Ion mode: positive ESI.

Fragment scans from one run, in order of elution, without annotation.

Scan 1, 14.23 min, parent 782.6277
1. 184.0725(100)
2. 599.4995(11)
3. 185.0772(7)
4. 263.2357(7)
5. 600.5236(5)

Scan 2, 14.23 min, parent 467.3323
1. 358.8071(100)
2. 352.8338(78)
3. 380.1526(68)
4. 360.8214(67)
5. 301.0497(58)
6. 422.2009(53)
7. 297.1975(50)
8. 385.8009(50)
9. 422.2802(50)
10. 441.7220(50)
11. 442.1629(49)
12. 301.2490(47)
13. 435.8123(47)
14. 186.0078(46)

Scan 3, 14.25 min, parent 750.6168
1. 187.0709(100)
2. 562.4801(93)
3. 467.3857(70)
4. 339.1973(65)
5. 264.0018(60)
6. 707.9773(57)
7. 335.1327(55)
8. 662.6869(55)
9. 163.1481(53)
10. 350.8322(53)
11. 480.7208(53)
12. 674.9541(53)
13. 666.5649(52)
14. 171.0070(50)

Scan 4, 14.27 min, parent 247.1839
1. 219.1765(100)
2. 117.9607(51)
3. 135.9714(34)
4. 220.1769(31)
5. 219.2002(23)
6. 117.9785(22)
7. 219.0031(22)
8. 173.0771(21)
9. 199.9906(21)
10. 236.9049(20)
11. 143.0233(20)
12. 163.9586(20)
13. 233.8892(20)
14. 134.9570(19)

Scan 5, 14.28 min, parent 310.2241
1. 247.1680(100)
2. 219.1733(43)
3. 248.1717(36)
4. 149.0236(28)
5. 288.8788(20)
6. 151.9968(12)
7. 137.0969(11)
8. 95.0810(11)
9. 260.8794(10)
10. 161.0957(10)
11. 217.8840(9)
12. 259.8644(9)
13. 300.8904(8)
14. 294.1966(8)

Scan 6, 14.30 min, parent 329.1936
1. 281.8964(100)
2. 263.8885(51)
3. 230.8903(38)
4. 284.8820(29)
5. 235.9163(28)
6. 283.8856(28)
7. 232.8849(26)
8. 309.8948(25)
9. 251.9013(23)
10. 218.8694(20)
11. 105.0687(20)
12. 231.8905(19)
13. 253.9073(19)
14. 219.0235(19)

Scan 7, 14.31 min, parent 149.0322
1. 121.0292(100)
2. 121.0408(56)
3. 123.9636(21)
4. 111.0442(18)
5. 122.0333(18)
6. 132.1090(12)
7. 91.0525(11)
8. 84.0553(10)
9. 90.9561(10)
10. 142.9483(10)
11. 93.0337(9)
12. 142.9666(8)
13. 116.9730(8)
14. 84.0440(8)

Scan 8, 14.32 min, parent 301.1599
1. 253.9063(100)
2. 251.9080(90)
3. 269.9095(66)
4. 256.8895(50)
5. 233.8939(48)
6. 258.9083(48)
7. 255.9029(45)
8. 249.8911(44)
9. 276.9120(43)
10. 294.8665(41)
11. 261.8926(39)
12. 246.0803(38)
13. 253.8926(38)
14. 277.9052(37)

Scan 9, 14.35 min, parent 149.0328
1. 121.0283(100)
2. 121.0383(35)
3. 122.0304(8)
4. 93.0332(8)
5. 111.0437(7)

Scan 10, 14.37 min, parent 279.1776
1. 149.0233(100)
2. 121.0282(11)
3. 150.0266(10)
4. 167.0335(7)

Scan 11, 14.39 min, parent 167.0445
1. 149.0247(100)
2. 121.0316(58)
3. 107.0425(17)
4. 93.9529(17)
5. 148.0295(16)
6. 121.0426(16)
7. 137.0959(15)
8. 84.0525(14)
9. 150.0291(13)
10. 108.9099(6)
11. 121.0847(6)
12. 149.1174(4)

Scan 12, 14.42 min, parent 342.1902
1. 301.1419(100)
2. 228.8877(28)
3. 179.1085(25)
4. 302.1424(24)
5. 327.0702(23)
6. 261.8972(21)
7. 301.1639(20)
8. 297.8852(19)
9. 251.9098(18)
10. 320.9189(18)
11. 272.8879(16)
12. 318.8598(15)
13. 152.0553(15)
14. 301.0683(15)

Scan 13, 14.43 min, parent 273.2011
1. 269.9130(100)
2. 197.1291(79)
3. 142.0798(72)
4. 209.8656(64)
5. 226.1297(60)
6. 135.9690(57)
7. 249.9095(57)
8. 209.8761(55)
9. 133.9737(50)
10. 251.9183(48)
11. 251.9070(47)
12. 238.8788(42)
13. 182.1117(38)
14. 118.0766(37)

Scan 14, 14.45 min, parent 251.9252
1. 133.9774(100)
2. 196.9647(75)
3. 91.0561(56)
4. 247.8674(35)
5. 133.9293(26)
6. 235.9144(26)
7. 152.9798(25)
8. 170.0115(25)
9. 145.1014(25)
10. 176.8962(25)
11. 177.1203(25)
12. 190.8979(25)
13. 193.0890(25)
14. 193.1443(25)

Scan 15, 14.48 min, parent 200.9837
1. 133.9715(100)
2. 151.9868(66)
3. 155.9753(64)
4. 148.9619(56)
5. 102.9492(41)
6. 132.9666(40)
7. 177.9578(40)
8. 117.9780(29)
9. 119.9604(29)
10. 156.0759(29)
11. 134.9694(27)
12. 187.9587(27)
13. 144.0614(26)
14. 160.9713(24)

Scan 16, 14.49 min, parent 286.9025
1. 251.9113(100)
2. 279.9081(90)
3. 256.8901(75)
4. 253.9039(66)
5. 284.3320(50)
6. 116.9719(49)
7. 261.8880(47)
8. 252.9016(47)
9. 240.8758(41)
10. 248.8968(39)
11. 236.8911(34)
12. 255.9045(34)
13. 253.9301(33)
14. 253.9184(31)

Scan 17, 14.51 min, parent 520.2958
1. 433.2294(100)
2. 207.9935(76)
3. 337.2660(76)
4. 415.2226(70)
5. 313.2846(46)
6. 502.2500(37)
7. 301.1407(34)
8. 313.2691(34)
9. 495.8257(32)
10. 314.2640(30)
11. 434.2278(27)
12. 402.0806(25)
13. 416.2215(25)
14. 452.7566(25)

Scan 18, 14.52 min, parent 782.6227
1. 184.0726(100)
2. 599.5040(19)
3. 184.1042(5)
4. 337.2630(4)

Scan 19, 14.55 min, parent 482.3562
1. 341.3038(100)
2. 327.8289(18)
3. 177.1194(16)
4. 310.3032(15)
5. 360.8077(15)
6. 449.3394(15)
7. 216.0652(14)
8. 327.8112(14)
9. 207.8600(14)
10. 283.1675(14)
11. 421.2654(14)
12. 342.3120(13)
13. 342.2996(12)
14. 88.0367(11)

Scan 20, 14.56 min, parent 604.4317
1. 177.1260(100)
2. 207.1008(47)
3. 263.1628(43)
4. 475.2282(28)
5. 163.0763(20)
6. 217.1212(17)
7. 264.1648(9)
8. 219.1310(9)
9. 263.1756(9)
10. 208.1017(9)
11. 568.2112(8)
12. 121.0641(8)
13. 218.1257(8)
14. 585.3295(8)

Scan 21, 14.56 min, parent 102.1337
1. 89.0031(100)
2. 78.4293(26)

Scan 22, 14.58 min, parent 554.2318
1. 184.0746(100)
2. 542.2017(68)
3. 551.6339(64)
4. 241.9739(53)
5. 543.2051(51)
6. 440.7477(39)
7. 552.4095(39)
8. 211.1291(37)
9. 539.4084(37)
10. 299.0609(36)
11. 347.1010(35)
12. 552.3863(33)
13. 551.6068(30)
14. 307.2407(28)

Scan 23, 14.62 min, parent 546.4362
1. 529.3687(100)
2. 530.3708(43)
3. 221.1366(40)
4. 403.2276(39)
5. 335.2555(31)
6. 247.2040(31)
7. 531.3820(21)
8. 165.0873(19)
9. 178.1259(18)
10. 546.4309(18)
11. 404.2257(16)
12. 291.2294(16)
13. 433.7532(15)
14. 135.0744(14)

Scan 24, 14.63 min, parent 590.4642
1. 315.1547(100)
2. 301.1407(57)
3. 149.0249(54)
4. 317.1935(44)
5. 574.3926(27)
6. 247.1149(26)
7. 121.0668(25)
8. 317.2126(21)
9. 173.0409(20)
10. 177.1101(20)
11. 261.1301(20)
12. 573.3867(20)
13. 299.1870(20)
14. 291.1758(18)

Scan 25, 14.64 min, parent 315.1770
1. 245.0773(100)
2. 253.9085(68)
3. 259.0899(62)
4. 258.1817(34)
5. 251.2651(33)
6. 95.0481(32)
7. 269.8869(31)
8. 151.9553(30)
9. 246.8995(30)
10. 251.8697(30)
11. 103.0387(29)
12. 118.9582(29)
13. 161.0937(29)
14. 169.9497(29)

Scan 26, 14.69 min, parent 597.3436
1. 337.2722(100)
2. 338.2776(36)
3. 337.3082(12)
4. 313.2660(6)
5. 201.9350(6)
6. 140.0649(6)
7. 177.1641(6)
8. 328.7404(5)
9. 317.0664(4)
10. 337.3380(4)
11. 438.7234(4)

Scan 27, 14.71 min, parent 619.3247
1. 283.0175(100)
2. 337.2817(33)
3. 337.2674(31)
4. 501.1670(17)
5. 249.9952(16)
6. 261.1838(16)
7. 524.6841(16)
8. 147.0682(15)
9. 354.0855(15)
10. 392.9003(15)
11. 293.1787(15)
12. 341.1794(15)
13. 249.1657(15)
14. 265.0048(15)

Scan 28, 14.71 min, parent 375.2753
1. 140.0630(100)
2. 351.8350(73)
3. 91.0525(68)
4. 323.8900(64)
5. 358.8371(64)
6. 220.8874(61)
7. 341.0889(59)
8. 361.0240(59)
9. 182.9556(57)
10. 311.9490(57)
11. 341.0719(57)
12. 199.0003(55)
13. 357.8083(55)
14. 213.0878(54)

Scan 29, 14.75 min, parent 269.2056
1. 213.1260(100)
2. 128.0601(76)
3. 171.0791(62)
4. 227.1409(58)
5. 171.0878(39)
6. 181.0618(33)
7. 158.1537(32)
8. 133.9770(30)
9. 170.0714(25)
10. 213.1593(22)
11. 240.0846(21)
12. 117.0194(20)
13. 155.0868(20)
14. 229.1562(20)

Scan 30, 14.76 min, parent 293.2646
1. 149.0212(100)
2. 247.9649(54)
3. 253.9127(45)
4. 275.2484(44)
5. 124.0710(27)
6. 135.9654(27)
7. 105.0311(26)
8. 165.1663(26)
9. 280.0606(25)
10. 159.1141(24)
11. 95.0840(23)
12. 239.0137(23)
13. 243.2139(23)
14. 251.9110(23)

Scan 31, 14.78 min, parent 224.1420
1. 165.0549(100)
2. 177.9575(74)
3. 121.0640(58)
4. 93.0727(52)
5. 91.0555(39)
6. 132.9681(34)
7. 191.0079(28)
8. 105.0553(28)
9. 200.9755(26)
10. 181.0000(23)
11. 94.0712(21)
12. 139.9860(20)
13. 222.1314(20)
14. 149.1006(18)

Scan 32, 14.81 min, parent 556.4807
1. 371.2286(100)
2. 333.2365(19)
3. 539.4093(18)
4. 372.2290(17)
5. 89.0629(16)
6. 539.4171(14)
7. 338.9663(12)
8. 274.8335(12)
9. 299.2622(10)
10. 177.1093(9)
11. 282.2733(8)
12. 540.3901(8)
13. 350.3163(8)
14. 427.8058(8)

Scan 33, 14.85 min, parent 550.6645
1. 298.3432(100)
2. 184.0720(44)
3. 177.1080(40)
4. 199.1241(32)
5. 298.3582(32)
6. 548.4911(31)
7. 300.3481(23)
8. 196.1214(23)
9. 183.1130(22)
10. 334.2617(22)
11. 548.3779(22)
12. 142.1040(21)
13. 297.2846(21)
14. 360.8727(21)

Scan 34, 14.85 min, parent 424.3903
1. 239.1494(100)
2. 133.0849(31)
3. 409.3097(31)
4. 145.0974(23)
5. 391.2928(15)
6. 177.1310(11)
7. 195.1215(11)
8. 101.0609(11)
9. 217.1895(10)
10. 391.3068(10)
11. 166.9654(9)
12. 239.1719(9)
13. 100.0753(8)
14. 351.8336(8)

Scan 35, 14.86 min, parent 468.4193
1. 283.1743(100)
2. 451.3650(26)
3. 195.1151(13)
4. 177.1171(11)
5. 89.0594(11)
6. 133.1042(10)
7. 225.0798(8)
8. 308.9739(8)
9. 140.0668(7)
10. 374.1812(7)
11. 195.0125(7)
12. 415.2656(7)
13. 194.9996(7)
14. 228.1470(7)

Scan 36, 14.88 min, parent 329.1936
1. 329.1978(100)
2. 259.0878(62)
3. 259.1011(36)
4. 327.2419(24)
5. 135.9690(18)
6. 309.0355(18)
7. 135.1171(17)
8. 166.0350(17)
9. 234.8782(17)
10. 251.1681(17)
11. 286.0667(16)
12. 171.0811(15)
13. 263.8875(15)
14. 281.9107(15)

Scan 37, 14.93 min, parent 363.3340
1. 251.0442(100)
2. 89.0577(39)
3. 153.0737(23)
4. 167.0586(21)
5. 89.0647(16)
6. 155.1764(14)
7. 262.9806(14)
8. 171.0731(12)
9. 248.1519(12)
10. 177.1080(12)
11. 220.8851(12)
12. 101.0624(12)
13. 213.2219(12)
14. 327.8362(11)

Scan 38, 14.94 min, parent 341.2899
1. 341.2935(100)
2. 339.2908(28)
3. 297.2213(16)
4. 110.1025(14)
5. 202.0764(11)
6. 211.0169(11)
7. 221.1856(11)
8. 233.2272(11)
9. 281.0811(11)
10. 164.0767(10)
11. 117.0707(10)
12. 181.0061(10)
13. 239.9945(10)
14. 319.8446(10)

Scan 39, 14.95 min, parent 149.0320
1. 123.9629(100)
2. 121.0279(48)
3. 123.9765(25)
4. 108.9071(15)
5. 84.0384(11)
6. 113.0202(11)
7. 132.0844(11)
8. 92.0514(10)
9. 119.9738(10)
10. 115.0538(10)
11. 122.9651(10)
12. 147.0886(10)
13. 124.9661(9)
14. 94.0657(8)

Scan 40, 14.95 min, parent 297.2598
1. 170.9209(100)
2. 137.0403(80)
3. 120.0896(76)
4. 198.1030(76)
5. 209.1044(71)
6. 93.0706(68)
7. 136.0654(68)
8. 155.1097(68)
9. 165.1604(68)
10. 177.1182(68)
11. 252.2294(68)
12. 268.9773(68)
13. 172.9946(66)
14. 150.9982(63)

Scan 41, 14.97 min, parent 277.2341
1. 149.0228(100)
2. 219.0584(20)
3. 201.0495(18)
4. 121.0259(10)
5. 81.0693(10)
6. 91.0525(9)
7. 149.1326(7)
8. 277.2379(6)
9. 79.0538(5)
10. 105.0449(5)
11. 173.0489(5)
12. 105.0681(4)

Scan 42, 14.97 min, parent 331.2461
1. 329.1646(100)
2. 135.1201(93)
3. 329.2411(74)
4. 160.1063(67)
5. 126.0517(65)
6. 137.9594(57)
7. 140.1581(56)
8. 148.0742(54)
9. 171.1151(54)
10. 254.9084(54)
11. 290.2556(54)
12. 158.1212(52)
13. 246.8851(52)
14. 225.1395(50)

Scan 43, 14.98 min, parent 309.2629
1. 277.2147(100)
2. 179.1424(76)
3. 151.1105(69)
4. 99.0809(43)
5. 93.0692(37)
6. 161.1306(26)
7. 107.0847(26)
8. 91.0542(25)
9. 249.2234(22)
10. 153.1271(20)
11. 149.1313(20)
12. 105.0690(19)
13. 147.1155(19)
14. 278.2176(18)

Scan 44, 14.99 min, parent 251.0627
1. 153.0692(100)
2. 233.0327(85)
3. 193.0784(59)
4. 196.9664(58)
5. 179.1470(41)
6. 204.8889(35)
7. 115.9636(33)
8. 249.1440(33)
9. 109.1017(31)
10. 241.9740(31)
11. 81.0690(30)
12. 89.0652(30)
13. 155.0620(30)
14. 160.0327(30)

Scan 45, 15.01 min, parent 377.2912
1. 251.0459(100)
2. 219.0779(22)
3. 195.1172(20)
4. 279.0903(20)
5. 153.0650(19)
6. 375.2510(17)
7. 375.2984(16)
8. 113.1439(15)
9. 152.0818(14)
10. 239.0965(13)
11. 251.0662(13)
12. 359.2896(13)
13. 310.1725(13)
14. 196.0742(12)

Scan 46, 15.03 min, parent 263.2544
1. 109.0972(100)
2. 173.1236(97)
3. 173.1149(68)
4. 81.0697(65)
5. 116.9730(62)
6. 229.8914(58)
7. 119.9537(52)
8. 178.0811(52)
9. 208.8676(51)
10. 209.8887(49)
11. 123.1197(48)
12. 158.0904(48)
13. 190.1773(48)
14. 91.0612(45)

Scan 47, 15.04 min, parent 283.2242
1. 213.1207(100)
2. 213.1317(87)
3. 171.0849(66)
4. 251.9098(47)
5. 241.1535(45)
6. 227.1484(31)
7. 227.1439(22)
8. 214.1293(17)
9. 279.8989(16)
10. 166.0528(15)
11. 154.0952(14)
12. 172.1098(14)
13. 256.8748(14)
14. 143.0874(14)

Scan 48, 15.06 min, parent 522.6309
1. 298.3458(100)
2. 495.8296(47)
3. 270.3169(42)
4. 184.0726(40)
5. 327.1991(22)
6. 503.1504(17)
7. 327.0438(11)
8. 493.8290(10)
9. 320.7924(10)
10. 190.9021(9)
11. 520.3701(9)
12. 271.3143(9)
13. 477.8278(9)
14. 496.8335(8)

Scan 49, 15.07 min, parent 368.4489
1. 368.4538(100)
2. 165.0924(18)
3. 80.0619(15)
4. 227.1238(14)
5. 195.1151(14)
6. 366.6771(14)
7. 114.8896(13)
8. 306.1764(13)
9. 311.3004(13)
10. 289.2159(12)
11. 320.8036(12)
12. 323.1466(12)
13. 337.9298(12)
14. 199.1450(12)

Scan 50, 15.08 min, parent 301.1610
1. 133.0947(100)
2. 237.8908(73)
3. 258.8955(62)
4. 137.0995(56)
5. 242.2456(56)
6. 95.0825(54)
7. 283.0763(54)
8. 256.8993(51)
9. 267.2678(49)
10. 89.0609(48)
11. 187.1495(48)
12. 206.1223(48)
13. 269.1053(48)
14. 282.2784(48)

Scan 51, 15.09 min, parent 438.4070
1. 239.1467(100)
2. 421.3557(39)
3. 133.0859(32)
4. 239.1612(25)
5. 177.1142(16)
6. 240.1535(14)
7. 85.1044(10)
8. 165.0887(9)
9. 151.0990(9)
10. 177.1360(8)
11. 306.1509(8)
12. 423.3508(7)
13. 149.0239(6)
14. 178.0423(6)

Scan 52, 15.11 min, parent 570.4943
1. 371.2263(100)
2. 372.2336(24)
3. 554.5166(21)
4. 553.4233(18)
5. 282.2816(16)
6. 133.0865(13)
7. 89.0613(10)
8. 221.1381(8)
9. 300.2896(5)
10. 509.3868(5)
11. 185.1153(4)
12. 509.4007(4)
13. 371.1536(4)
14. 270.2790(4)

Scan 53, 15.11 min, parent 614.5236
1. 415.2540(100)
2. 612.1844(32)
3. 357.0635(27)
4. 597.4609(23)
5. 177.1121(22)
6. 597.4446(22)
7. 416.2595(21)
8. 614.5294(17)
9. 301.0604(16)
10. 309.1940(15)
11. 133.0807(15)
12. 355.0675(13)
13. 337.2716(12)
14. 239.0938(10)

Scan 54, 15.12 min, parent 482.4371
1. 283.1752(100)
2. 284.1757(19)
3. 177.1115(14)
4. 465.3920(9)
5. 465.3738(6)
6. 465.3680(5)
7. 221.1412(5)
8. 89.0585(4)

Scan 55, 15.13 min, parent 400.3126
1. 382.2761(100)
2. 383.2832(48)
3. 398.3345(32)
4. 326.2437(29)
5. 144.0863(27)
6. 93.0668(23)
7. 400.3114(22)
8. 314.2487(20)
9. 328.2982(18)
10. 331.1623(18)
11. 159.1199(16)
12. 366.0208(15)
13. 124.0761(15)
14. 340.0945(15)

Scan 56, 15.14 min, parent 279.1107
1. 149.0217(100)
2. 219.0564(36)
3. 150.0237(9)
4. 201.0462(9)
5. 167.0366(6)
6. 219.1004(6)
7. 153.0709(5)
8. 128.0634(5)
9. 173.0500(5)

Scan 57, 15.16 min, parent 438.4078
1. 239.1482(100)
2. 133.0855(23)
3. 240.1530(16)
4. 177.1122(10)
5. 421.3557(10)
6. 89.0594(8)
7. 239.1972(6)
8. 239.1775(6)

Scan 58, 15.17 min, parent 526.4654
1. 327.2012(100)
2. 523.6013(29)
3. 509.4052(25)
4. 328.2032(20)
5. 177.1127(16)
6. 89.0602(14)
7. 133.0846(13)
8. 327.2305(10)
9. 526.4576(10)
10. 283.1720(10)
11. 524.5978(8)
12. 184.0742(8)
13. 283.1689(8)
14. 177.1278(6)

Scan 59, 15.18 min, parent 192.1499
1. 105.0696(100)
2. 135.0421(81)
3. 133.0656(57)
4. 107.0478(42)
5. 133.0570(25)
6. 149.9272(22)
7. 133.0846(18)
8. 122.0367(17)
9. 89.0385(16)
10. 90.0459(11)
11. 103.0496(11)
12. 123.0381(11)
13. 135.0521(11)
14. 79.0501(9)

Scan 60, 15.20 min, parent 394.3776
1. 195.1224(100)
2. 133.0862(17)
3. 89.0595(13)
4. 196.1245(9)
5. 177.1115(8)
6. 375.3057(6)
7. 107.0698(4)

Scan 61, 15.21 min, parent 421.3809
1. 149.0229(100)
2. 419.2578(26)
3. 149.0444(21)
4. 171.1431(20)
5. 403.0857(16)
6. 133.0855(14)
7. 240.1534(13)
8. 338.0029(13)
9. 204.8868(12)
10. 109.1033(12)
11. 166.0784(11)
12. 177.0449(11)
13. 79.9537(11)
14. 89.0652(11)

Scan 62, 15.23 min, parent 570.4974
1. 371.2254(100)
2. 282.2752(60)
3. 554.5135(60)
4. 553.4224(36)
5. 300.2969(27)
6. 555.5053(27)
7. 177.1120(23)
8. 133.0944(17)
9. 300.3020(17)
10. 157.0106(16)
11. 264.2884(15)
12. 553.4403(15)
13. 300.2931(15)
14. 283.2865(15)

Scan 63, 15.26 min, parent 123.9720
1. 122.0967(100)
2. 95.0604(58)
3. 121.9656(25)
4. 78.0326(23)
5. 107.0694(21)
6. 96.0432(19)
7. 122.1178(15)
8. 94.0865(10)

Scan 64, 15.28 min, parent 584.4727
1. 117.0923(100)
2. 199.1327(93)
3. 371.2263(93)
4. 254.2865(56)
5. 584.4659(56)
6. 539.4124(49)
7. 284.1910(47)
8. 343.1287(46)
9. 403.0994(45)
10. 157.0969(41)
11. 175.0098(41)
12. 405.7408(41)
13. 217.0750(39)
14. 541.4012(39)

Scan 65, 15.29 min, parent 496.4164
1. 283.1731(100)
2. 451.3737(82)
3. 494.5790(56)
4. 477.8248(44)
5. 257.2452(41)
6. 199.1299(40)
7. 161.0810(38)
8. 89.0586(36)
9. 283.1888(36)
10. 451.3440(33)
11. 479.3552(31)
12. 399.7827(30)
13. 421.8361(28)
14. 177.1060(27)

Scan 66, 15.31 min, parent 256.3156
1. 144.1687(100)
2. 198.1042(76)
3. 95.0855(56)
4. 156.0625(54)
5. 133.0820(53)
6. 159.1161(51)
7. 172.1560(49)
8. 153.0669(46)
9. 184.1107(46)
10. 143.0618(43)
11. 103.0434(42)
12. 113.0934(42)
13. 130.0863(42)
14. 207.1675(42)

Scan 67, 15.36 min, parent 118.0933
1. 86.0955(100)
2. 107.2088(26)
3. 113.5106(26)
4. 75.1351(23)
5. 89.7513(23)
6. 112.7470(23)
7. 113.0772(23)

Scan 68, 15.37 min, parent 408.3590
1. 177.1102(100)
2. 257.2513(63)
3. 251.0453(54)
4. 363.3072(46)
5. 343.1346(39)
6. 406.2892(32)
7. 89.0603(31)
8. 284.1944(31)
9. 162.9198(29)
10. 153.1579(28)
11. 339.1465(28)
12. 184.0692(25)
13. 109.1017(25)
14. 209.0977(25)

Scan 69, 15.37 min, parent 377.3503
1. 375.2482(100)
2. 327.0497(36)
3. 279.0910(35)
4. 81.0690(33)
5. 219.0542(31)
6. 235.2256(27)
7. 151.1017(24)
8. 179.0733(24)
9. 93.0691(23)
10. 99.1174(23)
11. 181.0968(23)
12. 182.1221(23)
13. 97.0616(22)
14. 174.9511(22)

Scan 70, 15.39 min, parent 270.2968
1. 158.1541(100)
2. 158.1821(20)
3. 159.1520(18)
4. 199.1799(11)
5. 81.0704(9)
6. 158.1944(7)
7. 251.0977(7)
8. 114.0560(7)
9. 135.1135(7)
10. 144.0871(6)
11. 177.1651(6)
12. 181.0927(6)
13. 212.1414(6)
14. 233.2295(5)

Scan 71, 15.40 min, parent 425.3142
1. 149.0261(100)
2. 239.1474(80)
3. 195.1236(41)
4. 423.1343(29)
5. 408.3196(28)
6. 133.1014(26)
7. 243.1399(25)
8. 177.1101(25)
9. 153.0954(22)
10. 169.1981(22)
11. 89.0638(22)
12. 189.0875(21)
13. 265.1597(21)
14. 343.1422(21)

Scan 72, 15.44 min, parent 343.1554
1. 341.0663(100)
2. 341.2625(99)
3. 301.1453(94)
4. 313.0323(88)
5. 240.2255(74)
6. 247.1665(72)
7. 341.2953(71)
8. 242.2098(60)
9. 301.0312(60)
10. 151.1073(57)
11. 279.8993(55)
12. 301.0816(49)
13. 135.1117(48)
14. 177.1305(48)

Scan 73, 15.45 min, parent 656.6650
1. 282.2759(100)
2. 638.6041(61)
3. 264.2666(32)
4. 638.6329(25)
5. 265.2504(23)
6. 265.2692(18)
7. 184.8853(17)
8. 620.5969(16)
9. 639.6068(16)
10. 640.6229(13)
11. 254.2855(12)
12. 300.2891(11)
13. 252.2658(10)
14. 300.2667(10)

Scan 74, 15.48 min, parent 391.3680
1. 149.0237(100)
2. 150.0270(27)
3. 89.0606(20)
4. 149.0510(18)
5. 133.0882(13)
6. 195.1243(13)
7. 149.0987(8)
8. 389.2349(8)
9. 212.0789(8)
10. 218.0549(8)
11. 107.0726(8)
12. 269.2445(8)
13. 108.0426(8)
14. 281.2429(8)

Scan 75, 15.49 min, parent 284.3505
1. 136.0600(100)
2. 233.9033(39)
3. 154.0534(36)
4. 256.9140(34)
5. 91.0583(33)
6. 147.1573(33)
7. 119.0818(30)
8. 133.0626(30)
9. 185.1070(30)
10. 235.8976(30)
11. 207.1786(29)
12. 100.0738(28)
13. 112.9779(28)
14. 164.0762(28)

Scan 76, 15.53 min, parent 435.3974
1. 193.0132(100)
2. 239.1455(66)
3. 305.1389(64)
4. 133.0803(52)
5. 98.9838(45)
6. 239.1562(36)
7. 89.0601(35)
8. 305.1225(35)
9. 177.1115(35)
10. 211.0247(30)
11. 222.1314(23)
12. 228.2048(23)
13. 193.1218(21)
14. 183.1316(20)

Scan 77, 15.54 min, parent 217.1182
1. 215.1207(100)
2. 166.9971(66)
3. 98.9727(57)
4. 117.0475(53)
5. 98.1080(51)
6. 119.0634(49)
7. 142.0018(45)
8. 156.0510(45)
9. 109.1097(43)
10. 187.1223(43)
11. 200.1378(43)
12. 202.8453(26)
13. 149.9598(21)
14. 215.2160(19)

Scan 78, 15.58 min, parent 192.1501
1. 105.0687(100)
2. 135.0435(92)
3. 133.0656(55)
4. 107.0508(27)
5. 134.0664(24)
6. 106.0741(17)
7. 89.0390(16)
8. 108.9043(16)
9. 79.0601(14)
10. 135.0580(12)
11. 79.0515(12)
12. 121.9640(9)
13. 190.1604(8)
14. 135.0673(7)

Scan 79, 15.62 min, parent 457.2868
1. 382.1106(100)
2. 457.2891(99)
3. 423.1245(84)
4. 316.1779(72)
5. 345.1637(65)
6. 441.3167(61)
7. 345.1255(56)
8. 455.2718(56)
9. 455.3143(54)
10. 245.2210(50)
11. 307.1817(45)
12. 385.0767(45)
13. 153.1257(40)
14. 181.0803(39)

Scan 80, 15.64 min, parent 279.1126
1. 149.0222(100)
2. 219.0583(44)
3. 201.0456(23)
4. 183.0352(17)
5. 167.0350(16)
6. 149.0380(15)
7. 150.0232(12)
8. 128.0638(9)
9. 173.0515(9)
10. 177.9782(7)
11. 202.0459(7)
12. 220.0589(7)
13. 173.0616(5)
14. 95.0840(4)

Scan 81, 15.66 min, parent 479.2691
1. 87.0410(100)
2. 306.2738(64)
3. 367.1106(55)
4. 445.3245(49)
5. 281.1573(48)
6. 298.0836(40)
7. 193.1145(39)
8. 385.0797(38)
9. 477.4138(38)
10. 221.1583(36)
11. 190.0697(35)
12. 264.0803(35)
13. 196.9992(34)
14. 221.1378(34)

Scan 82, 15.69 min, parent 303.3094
1. 113.0570(100)
2. 193.0128(28)
3. 212.2386(18)
4. 91.0525(17)
5. 95.0894(16)
6. 211.0258(16)
7. 268.8944(14)
8. 276.1344(13)
9. 192.8466(12)
10. 218.8649(12)
11. 109.0378(12)
12. 173.1577(11)
13. 183.1088(11)
14. 221.8828(11)

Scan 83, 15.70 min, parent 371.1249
1. 368.4280(100)
2. 369.2968(97)
3. 369.4262(73)
4. 368.4139(63)
5. 369.3097(59)
6. 227.1271(33)
7. 204.0921(27)
8. 369.1281(27)
9. 367.1986(22)
10. 123.0789(19)
11. 149.1323(19)
12. 161.1384(19)
13. 166.0982(19)
14. 227.1538(19)

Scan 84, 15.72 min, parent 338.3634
1. 338.3616(100)
2. 321.3138(93)
3. 135.1158(88)
4. 185.1925(87)
5. 109.1025(71)
6. 97.1018(64)
7. 303.2983(60)
8. 303.2328(53)
9. 303.3111(52)
10. 123.1146(51)
11. 133.0803(48)
12. 163.1442(47)
13. 218.8604(47)
14. 199.1904(44)

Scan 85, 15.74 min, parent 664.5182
1. 117.0908(100)
2. 87.0444(99)
3. 175.1379(69)
4. 115.0787(69)
5. 343.1346(66)
6. 664.5175(66)
7. 99.0819(62)
8. 291.2351(60)
9. 203.1260(52)
10. 468.3217(46)
11. 261.1774(45)
12. 343.1290(45)
13. 337.2271(43)
14. 283.2697(40)

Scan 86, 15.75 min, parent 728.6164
1. 276.2677(100)
2. 710.5543(72)
3. 548.5016(53)
4. 711.5505(34)
5. 277.2696(24)
6. 549.5039(21)
7. 259.2406(17)
8. 530.4850(15)
9. 294.2779(13)
10. 272.2576(13)
11. 530.4973(12)
12. 712.5585(10)
13. 710.6031(9)
14. 531.4998(9)

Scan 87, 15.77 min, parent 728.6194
1. 276.2682(100)
2. 710.5551(81)
3. 548.5020(46)
4. 711.5589(38)
5. 549.5070(24)
6. 277.2716(21)
7. 530.4930(20)
8. 272.2567(14)
9. 259.2425(12)
10. 294.2795(11)
11. 712.5595(10)
12. 531.4943(7)
13. 368.3122(6)
14. 276.2960(5)

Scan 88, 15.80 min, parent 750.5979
1. 328.7459(100)
2. 284.6987(95)
3. 732.5311(93)
4. 498.3272(91)
5. 626.5433(91)
6. 148.0929(88)
7. 395.2484(88)
8. 225.0706(86)
9. 357.7997(83)
10. 409.2574(83)
11. 496.3231(81)
12. 569.8878(81)
13. 207.0177(79)
14. 270.7099(79)

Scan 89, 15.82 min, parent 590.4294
1. 410.3295(100)
2. 138.0904(51)
3. 411.3307(46)
4. 572.3713(32)
5. 428.3374(22)
6. 126.0904(12)
7. 573.3857(10)
8. 392.3119(9)
9. 410.4061(7)
10. 156.1008(7)
11. 429.3445(7)
12. 410.3779(6)
13. 94.0652(6)
14. 93.0676(6)

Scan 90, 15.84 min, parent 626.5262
1. 283.2627(100)
2. 284.2665(33)
3. 261.2229(21)
4. 415.2550(20)
5. 299.0578(15)
6. 610.5543(15)
7. 446.1198(14)
8. 457.2677(14)
9. 253.2686(12)
10. 355.0583(12)
11. 218.1408(11)
12. 223.0633(11)
13. 283.3004(11)
14. 313.2997(11)

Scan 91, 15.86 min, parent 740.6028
1. 309.2779(100)
2. 310.2774(26)
3. 599.4955(12)
4. 723.5266(6)
5. 133.0863(6)
6. 740.6078(6)
7. 309.3113(6)
8. 89.0586(5)
9. 95.0849(5)
10. 175.1300(5)
11. 723.5089(5)
